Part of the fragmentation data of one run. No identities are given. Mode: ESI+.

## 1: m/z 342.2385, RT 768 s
over 25% | 183.095, 169.133, 72.083, 70.067
up to 25% | 229.095, 211.080, 197.129, 197.114, 183.082, 146.119

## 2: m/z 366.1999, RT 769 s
over 25% | 366.198
up to 25% | 279.180, 279.160, 279.150

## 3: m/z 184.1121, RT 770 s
over 25% | 184.113, 169.093, 169.076, 168.082, 167.072, 141.068, 128.063
up to 25% | 168.073, 166.065, 156.071, 139.055, 101.952, 97.970, 92.051, 71.957, 57.948, 55.934, 51.025

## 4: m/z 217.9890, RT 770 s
over 25% | 200.129, 156.100, 84.084
up to 25% | 182.122, 132.971, 128.115, 128.103, 123.082, 98.976, 86.057, 70.068, 55.936, 55.022

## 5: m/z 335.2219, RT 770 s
over 25% | 275.211, 275.194, 257.192, 187.108, 120.090, 70.067
up to 25% | 239.183, 185.122, 176.065, 175.113, 149.024, 135.076, 129.067, 120.077, 107.097, 105.068, 104.057, 95.082, 91.050, 81.069, 55.023

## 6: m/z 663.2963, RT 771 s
over 25% | 480.206, 470.212, 367.121, 349.113
up to 25% | 86.102, 70.886

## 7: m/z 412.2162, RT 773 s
over 25% | 371.183, 145.055
up to 25% | 163.063, 127.045, 103.038, 85.027

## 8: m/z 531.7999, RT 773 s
over 25% | 399.224, 368.217, 328.180, 325.181, 226.118, 215.100, 209.100, 187.108, 185.129, 157.138, 156.077, 142.087, 86.098
up to 25% | 509.298, 396.227, 297.196, 227.111, 215.129, 185.123, 183.154, 169.098, 156.089, 141.105, 127.083, 110.069, 72.084, 70.069, 70.063

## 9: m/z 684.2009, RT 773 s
over 25% | 684.206, 429.103, 429.077, 355.073, 341.034, 341.013, 266.992
up to 25% | 355.085, 324.985, 324.969, 281.046, 221.087, 147.063

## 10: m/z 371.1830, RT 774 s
over 25% | 355.071, 266.999, 250.969, 73.048
up to 25% | 285.021, 281.052, 268.985, 268.973, 266.150, 265.021, 248.988, 222.939, 207.040, 207.024, 206.991, 205.015, 191.006, 178.964, 149.048, 147.065, 133.015, 129.054, 121.084, 120.083, 111.047, 101.060, 71.085, 57.070

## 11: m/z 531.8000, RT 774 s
over 25% | 509.304, 399.220, 300.148, 226.111, 86.099
up to 25% | 464.305, 328.182, 297.191, 297.141, 283.162, 227.112, 215.111, 215.093, 187.115, 187.102, 185.132, 169.089, 157.126, 156.073, 142.095, 142.081, 141.105, 110.072, 72.082

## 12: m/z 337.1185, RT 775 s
over 25% | 337.123, 291.111, 273.097, 245.105, 243.090
up to 25% | 319.108, 301.084, 278.106, 277.089, 272.088, 271.086, 261.113, 259.083, 244.098, 242.080, 233.107, 232.099, 231.092, 230.076, 229.072, 218.084, 217.082, 206.089, 191.076, 168.072, 154.060, 146.060, 130.058

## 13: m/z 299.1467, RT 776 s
over 25% | 283.060, 283.038, 267.030, 267.009, 250.986, 193.005
up to 25% | 281.044, 265.023, 251.005, 194.976, 180.999, 178.998, 73.051, 55.055

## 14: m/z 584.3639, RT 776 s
over 25% | 245.112
up to 25% | 584.358, 358.205, 340.268, 227.172, 227.101, 211.146, 199.186, 199.176, 199.102, 86.099, 70.068

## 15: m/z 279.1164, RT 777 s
over 25% | 149.023
up to 25% | 231.113, 203.119, 201.046, 201.027, 186.092, 175.081, 131.043, 130.067, 129.071, 128.058, 121.028, 93.034, 91.056, 84.047, 77.042, 65.041, 57.075

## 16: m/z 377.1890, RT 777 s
over 25% | 264.152, 86.098, 70.065
up to 25% | 263.147, 263.124, 212.150, 147.007, 119.047, 87.101

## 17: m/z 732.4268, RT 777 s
over 25% | 732.423
up to 25% | 714.427, 617.320, 551.370, 551.344, 523.356, 480.328, 480.305, 452.288, 424.288, 409.275, 407.275, 381.249, 353.267, 353.243, 353.217, 310.211, 308.193, 282.180, 225.155, 213.158, 211.145, 183.147, 169.097, 143.116, 141.105, 141.098, 70.065

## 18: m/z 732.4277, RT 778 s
over 25% | 551.346, 480.316, 452.282, 381.258, 381.242, 353.255, 310.210, 282.191, 169.096
up to 25% | 661.395, 551.377, 523.335, 452.309, 451.266, 424.303, 353.238, 336.219, 308.200, 281.150, 264.177, 240.137, 211.151, 211.141, 183.148, 171.112, 141.104, 86.094, 70.068

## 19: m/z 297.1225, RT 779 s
over 25% | 281.049, 265.021, 248.987
up to 25% | 280.165, 266.999, 207.036, 207.028, 205.093, 205.016, 203.002, 192.982, 191.008, 190.997, 189.019, 178.996, 176.985, 175.983, 164.980, 162.972, 160.947, 158.063, 158.051, 130.064, 73.047

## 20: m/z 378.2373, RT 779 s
over 25% | 219.152, 120.081
up to 25% | 279.163, 265.129, 265.110, 247.147, 247.138, 154.081, 132.101, 103.055, 72.083, 70.067, 55.059

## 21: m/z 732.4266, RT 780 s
over 25% | 732.419, 551.352, 452.287, 282.178
up to 25% | 551.328, 523.365, 506.330, 480.329, 480.312, 480.290, 424.277, 381.258, 381.244, 353.249, 353.229, 310.228, 310.217, 281.158, 211.146, 185.165, 183.147, 182.080, 169.103, 141.109, 141.100, 70.070

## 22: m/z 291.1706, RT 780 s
over 25% | 70.067
up to 25% | 291.170, 217.131, 194.133, 194.109, 135.083, 120.081, 77.045

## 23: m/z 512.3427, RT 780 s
over 25% | 512.338, 397.282, 369.282, 284.196, 213.163, 185.160
up to 25% | 397.259, 284.207, 212.150, 185.172, 86.106, 86.096

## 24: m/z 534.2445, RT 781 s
over 25% | 400.189, 331.088, 289.166, 220.057, 197.124, 192.069, 166.094, 120.080
up to 25% | 498.212, 437.246, 390.206, 372.197, 289.142, 275.136, 220.073, 219.077, 209.129, 192.059, 186.106, 166.082, 164.112, 164.099, 164.074, 162.049, 86.093, 84.047

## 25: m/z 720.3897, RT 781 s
over 25% | 720.390, 442.260, 372.182, 371.179
up to 25% | 674.173, 520.284, 414.283, 390.155, 389.176, 383.215, 331.240, 314.213, 314.200, 279.135, 242.163, 242.143, 233.124, 226.127, 225.129, 216.098, 201.121, 181.099, 173.127, 70.065

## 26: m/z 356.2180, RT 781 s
over 25% | 197.127, 132.099, 86.098, 84.046
up to 25% | 169.128, 129.066, 70.067, 69.073

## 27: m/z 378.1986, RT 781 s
over 25% | 265.125, 265.112, 219.149, 120.080, 72.087
up to 25% | 120.093, 103.060, 86.093, 72.078, 70.063

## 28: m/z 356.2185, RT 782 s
over 25% | 268.003, 197.129, 132.101, 129.065, 86.098, 84.047
up to 25% | 251.970, 169.130, 165.053, 163.099, 156.885, 141.063, 84.965, 73.049, 69.071, 55.939

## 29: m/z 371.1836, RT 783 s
over 25% | 371.182, 267.000
up to 25% | 355.069, 339.033, 327.200, 285.013, 281.050, 268.971, 266.144, 265.018, 252.949, 250.965, 248.987, 222.937, 207.031, 206.991, 205.020, 192.983, 191.001, 178.962, 149.042, 147.061, 133.015, 129.054, 111.041, 101.063, 83.050, 73.048

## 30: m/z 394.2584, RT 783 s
over 25% | 394.263, 287.186, 269.187, 201.120, 161.097
up to 25% | 349.215, 349.198, 305.224, 305.217, 305.205, 303.184, 285.167, 256.189, 243.178, 197.134, 185.090, 183.124, 175.109, 173.102, 171.119, 155.115, 153.079, 151.026, 143.085, 93.076, 86.102, 79.060, 67.053

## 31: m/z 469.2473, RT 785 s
over 25% | 205.037, 167.030, 70.068

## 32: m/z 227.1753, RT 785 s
over 25% | 209.050, 191.039, 153.026, 110.971
up to 25% | 181.069, 163.039, 161.027, 154.064, 132.998, 119.017, 84.962, 81.003, 56.965

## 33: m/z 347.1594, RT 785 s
over 25% | 226.081, 154.083, 126.090
up to 25% | 188.067, 120.088, 120.077, 86.095, 84.042

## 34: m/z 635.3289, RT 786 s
over 25% | 617.333, 599.304, 581.288, 551.290, 414.200, 360.191, 261.163, 230.141, 194.113
up to 25% | 599.340, 599.281, 581.318, 360.176, 355.186, 319.174, 309.179, 309.164, 291.179, 291.158, 289.147, 263.130, 248.148, 212.127, 205.092, 98.057, 86.099, 70.065

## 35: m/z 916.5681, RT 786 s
over 25% | 899.549, 899.505
up to 25% | 916.569, 587.360, 295.176, 149.080, 147.105, 131.065

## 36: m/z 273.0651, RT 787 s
over 25% | 227.058, 209.047, 191.036, 153.021
up to 25% | 213.073, 179.043, 179.034, 169.043, 165.030, 165.018, 165.013, 157.043, 130.065, 119.017, 110.971, 82.979, 79.058, 56.968

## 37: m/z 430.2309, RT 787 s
over 25% | 430.236, 412.118, 225.016
up to 25% | 384.117, 370.120, 370.098, 366.111, 340.127, 330.091, 271.087, 260.039, 243.030, 242.032, 225.031, 224.022, 198.029, 196.019, 186.000, 167.986, 152.002, 150.982, 147.965, 135.959, 127.996, 126.944, 72.936, 55.940, 55.056

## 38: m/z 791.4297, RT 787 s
over 25% | 791.430, 350.174
up to 25% | 774.383, 702.363, 645.318, 478.227, 460.211, 442.275, 442.254, 424.270, 414.296, 372.145, 344.167, 331.228, 314.208, 298.187, 296.189, 261.128, 253.117, 242.158, 242.142, 233.129, 208.112, 201.120, 173.129, 136.080, 86.101, 70.072

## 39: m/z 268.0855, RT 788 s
over 25% | 227.053, 209.050, 165.025, 153.023
up to 25% | 245.066, 191.036, 179.034, 163.012, 161.026, 159.003, 147.006, 144.990, 137.027, 136.060, 135.007, 133.001, 132.988, 119.022, 105.000, 94.981, 81.045, 71.953, 66.986, 56.967

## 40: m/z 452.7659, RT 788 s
over 25% | 287.144, 217.111, 173.125, 70.068
up to 25% | 443.749, 358.195, 358.178, 330.723, 304.181, 244.150, 241.197, 217.125, 201.123, 120.083, 86.101, 86.094, 84.049

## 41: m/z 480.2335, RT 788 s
over 25% | 444.224, 439.113, 342.185, 342.167, 301.157, 294.132, 276.129, 276.115, 267.112, 258.118, 184.075, 183.093, 168.082, 156.084, 154.061, 144.083, 129.074
up to 25% | 463.225, 458.206, 426.219, 409.174, 360.179, 321.136, 296.171, 240.103, 198.092, 170.094, 158.098

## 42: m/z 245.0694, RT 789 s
over 25% | 227.063, 209.050, 153.026
up to 25% | 179.047, 179.036, 165.021, 161.027, 154.075, 87.043

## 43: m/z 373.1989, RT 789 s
over 25% | 357.071, 268.998, 267.006, 252.962, 250.974
up to 25% | 357.055, 283.061, 282.054, 281.052, 280.974, 267.993, 251.963, 250.947, 224.942, 194.993, 153.022, 135.006, 133.015, 75.045, 74.054, 73.047

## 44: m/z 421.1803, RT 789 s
over 25% | 401.166, 383.161, 337.207, 233.072
up to 25% | 385.230, 385.211, 381.939, 365.143, 339.178, 337.228, 243.025, 231.087, 227.065, 216.116, 215.075, 215.070, 197.049, 165.041, 156.107, 67.057

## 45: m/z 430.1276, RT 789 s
over 25% | 430.127, 412.131, 412.107, 225.025, 196.015
up to 25% | 370.109, 366.109, 338.136, 260.038, 242.009, 224.017, 224.011, 198.041, 167.998, 142.980, 141.967, 70.071, 55.939

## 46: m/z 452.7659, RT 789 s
over 25% | 304.174, 287.148, 217.131, 217.116, 173.124, 70.069
up to 25% | 392.223, 173.133, 128.106, 120.075, 86.098

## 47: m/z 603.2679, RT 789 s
over 25% | 415.160, 227.058
up to 25% | 404.264, 209.056

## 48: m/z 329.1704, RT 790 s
over 25% | 170.082, 132.101, 99.010, 98.984, 86.096, 72.083
up to 25% | 329.166, 311.022, 227.063, 210.052, 184.136, 174.988, 172.871, 160.992, 152.071, 132.109, 131.004, 99.043, 80.974, 57.073, 55.057, 53.003

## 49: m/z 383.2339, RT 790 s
over 25% | 272.175
up to 25% | 371.238, 175.121, 167.084, 86.099, 70.064, 60.060

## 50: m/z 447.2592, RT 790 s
over 25% | 376.229, 343.013, 282.193, 282.175, 207.033, 183.156, 169.099, 141.102, 86.100, 70.068
up to 25% | 169.089, 149.028, 144.090

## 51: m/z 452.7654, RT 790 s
over 25% | 217.116, 173.132, 120.086, 70.067
up to 25% | 128.108

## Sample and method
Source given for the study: vinegar
Instrument: Agilent 5977B,  TripleTOF5600
This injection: material: commercial vinegar
Project: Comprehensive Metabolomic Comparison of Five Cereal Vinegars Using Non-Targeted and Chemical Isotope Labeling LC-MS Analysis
